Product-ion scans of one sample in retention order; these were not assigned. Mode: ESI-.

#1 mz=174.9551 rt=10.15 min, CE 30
118.964 9
146.961 100
154.992 8
160.976 5
174.955 11

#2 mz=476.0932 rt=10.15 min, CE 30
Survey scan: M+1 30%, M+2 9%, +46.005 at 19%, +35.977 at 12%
58.994 5
145.991 25
167.972 100
229.136 14
298.155 7

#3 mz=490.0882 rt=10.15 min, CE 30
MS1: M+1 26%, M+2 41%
86.024 30
112.003 32
224.103 66
229.135 100

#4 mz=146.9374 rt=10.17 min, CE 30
61.579 35
72.585 39
83.149 42
87.924 57
90.189 40
97.724 84
102.947 100
110.226 41
122.166 40

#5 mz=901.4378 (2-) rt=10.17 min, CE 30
128.033 35
185.055 22
298.140 100
328.151 57
528.263 31
795.411 21
801.897 22
810.408 46
810.911 36
816.414 58
816.902 33
825.405 45
825.923 31
832.422 46
833.425 20
833.905 21
838.906 21
842.397 29
842.908 20
847.428 97
847.921 31
849.915 20

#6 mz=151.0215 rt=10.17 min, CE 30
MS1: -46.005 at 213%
104.020 15
105.016 100
130.017 5
131.012 13

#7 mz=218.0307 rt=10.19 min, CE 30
86.008 2
87.005 6
112.985 1
131.012 1
144.031 1
145.028 1
152.996 1
170.986 1
172.028 3
173.025 3
178.993 1
198.998 2
200.019 2
201.016 1
218.031 100

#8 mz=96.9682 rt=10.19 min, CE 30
78.957 100
79.956 7

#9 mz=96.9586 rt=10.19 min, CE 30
78.957 71
79.956 5
96.958 100

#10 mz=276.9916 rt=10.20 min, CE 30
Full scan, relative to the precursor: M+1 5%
130.017 36
131.012 92
144.032 18
145.028 49
192.987 100
212.996 21
216.991 13
232.047 14
233.043 21
236.997 11
257.007 5
259.039 4

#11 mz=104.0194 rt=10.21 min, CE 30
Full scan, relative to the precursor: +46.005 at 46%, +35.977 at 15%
54.491 59
58.859 84
66.672 67
71.909 100
79.506 64
79.678 61

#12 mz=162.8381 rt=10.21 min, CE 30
92.995 2
118.992 8
142.991 3
146.855 1
162.838 100

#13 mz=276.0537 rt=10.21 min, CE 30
129.020 6
130.017 80
131.012 100
143.035 5
144.031 38
145.028 46
192.990 70
212.996 17
216.990 5
231.052 8
232.048 24
233.044 14
244.029 4
258.041 10
276.055 7

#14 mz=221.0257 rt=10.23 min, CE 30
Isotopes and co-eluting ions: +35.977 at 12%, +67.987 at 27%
87.924 7
89.003 17
92.994 6
99.924 8
103.919 12
113.001 7
115.919 13
118.900 8
131.012 14
137.000 23
154.992 25
157.008 8
174.024 32
175.019 100
176.018 7
177.844 11
181.008 9
184.878 11
185.874 34
192.987 9
200.997 8
221.024 36

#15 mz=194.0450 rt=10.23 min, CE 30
90.932 7
92.928 14
106.065 100
107.069 4
130.017 8
130.991 36
150.056 69
151.058 5
154.991 7
162.838 7
174.999 10
194.044 13

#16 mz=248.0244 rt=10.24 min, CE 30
68.994 8
103.001 11
112.985 23
118.992 7
130.017 22
131.012 22
173.027 14
174.024 59
175.019 36
176.997 22
188.997 9
201.021 11
202.020 70
203.015 47
206.987 14
209.005 9
217.036 23
218.031 100
219.026 45
220.029 15
226.992 10
228.990 20

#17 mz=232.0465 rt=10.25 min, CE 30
68.994 9
87.005 4
99.924 9
101.004 10
102.004 8
112.984 14
115.919 12
116.927 3
118.992 3
143.951 3
144.922 5
164.996 3
166.992 5
170.986 3
182.985 3
187.871 10
190.991 6
192.992 5
204.988 3
210.999 6
212.999 5
232.047 100

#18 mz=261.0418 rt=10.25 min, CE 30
129.020 25
130.017 100
131.012 61
217.036 15
218.031 26
243.030 9
244.029 8
261.043 9

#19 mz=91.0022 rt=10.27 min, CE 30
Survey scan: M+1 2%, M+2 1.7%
55.158 78
70.426 75
74.438 100
74.779 89
82.982 96

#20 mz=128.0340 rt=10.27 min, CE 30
51.552 41
59.718 33
60.933 36
70.798 100
97.716 49
128.034 100

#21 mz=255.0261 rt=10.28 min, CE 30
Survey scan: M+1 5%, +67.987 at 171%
53.952 10
72.969 13
115.837 14
142.991 27
151.016 54
166.992 15
170.986 66
173.848 12
186.999 12
190.991 25
194.986 55
211.133 12
214.994 100
235.002 25
243.924 12

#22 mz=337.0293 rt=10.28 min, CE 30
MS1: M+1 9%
71.893 14
131.113 9
146.937 18
149.909 9
166.992 16
173.001 18
193.007 57
204.988 33
213.013 51
216.990 10
232.986 100
236.796 9
252.990 38

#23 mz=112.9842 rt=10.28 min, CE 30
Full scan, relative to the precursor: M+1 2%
68.994 100
112.984 6

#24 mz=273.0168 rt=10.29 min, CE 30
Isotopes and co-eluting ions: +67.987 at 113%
67.896 13
69.880 63
129.020 50
130.017 34
142.993 19
166.992 14
169.008 100
180.988 25
189.014 37
192.990 18
204.988 19
208.982 21
212.996 36
229.883 26
230.055 15
232.986 76
252.990 19

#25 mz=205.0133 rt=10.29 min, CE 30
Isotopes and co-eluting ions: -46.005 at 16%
130.017 10
131.012 22
158.011 35
159.008 100

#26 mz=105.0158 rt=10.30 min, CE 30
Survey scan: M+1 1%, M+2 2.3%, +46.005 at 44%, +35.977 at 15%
52.401 32
62.420 38
71.144 100
83.202 31

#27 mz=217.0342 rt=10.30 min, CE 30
86.008 5
87.005 6
112.984 1
130.015 1
133.010 1
144.031 1
152.996 1
156.989 1
172.027 5
176.997 1
184.108 1
197.003 2
199.025 1
200.019 3
217.033 100

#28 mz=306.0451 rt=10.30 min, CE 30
130.015 16
131.012 20
154.991 10
173.027 12
174.024 91
175.019 100
181.006 6
192.987 5
201.013 8
202.993 5
218.031 4
219.027 6
220.984 14
244.030 15
245.023 7
261.040 7
262.039 22
263.035 7
266.988 5
287.040 29
288.034 60
289.034 23

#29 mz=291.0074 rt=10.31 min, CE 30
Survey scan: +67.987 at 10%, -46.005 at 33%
50.934 5
129.020 10
130.017 28
131.012 25
145.028 14
166.992 17
186.997 100
188.903 5
204.988 10
207.004 48
210.982 9
217.033 8
218.031 10
227.011 9
230.988 14
245.023 6
250.994 6
261.040 5
270.980 6

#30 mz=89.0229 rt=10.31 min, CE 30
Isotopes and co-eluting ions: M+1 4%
59.053 5
61.311 4
70.465 19
89.023 100

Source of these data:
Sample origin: Homo sapiens
MS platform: Agilent 6545 QTOF
Preparation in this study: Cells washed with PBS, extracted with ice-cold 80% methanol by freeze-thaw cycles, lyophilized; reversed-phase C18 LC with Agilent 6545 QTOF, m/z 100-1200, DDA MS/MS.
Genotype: KDM2B knockdown (shKDM2B)
Material: breast cancer cells
Strain: MDA-MB-231
Extract: 80% methanol
Run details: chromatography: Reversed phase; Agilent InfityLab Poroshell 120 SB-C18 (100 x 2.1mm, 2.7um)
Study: Transcriptional regulation of amino acid metabolism by KDM2B
Repository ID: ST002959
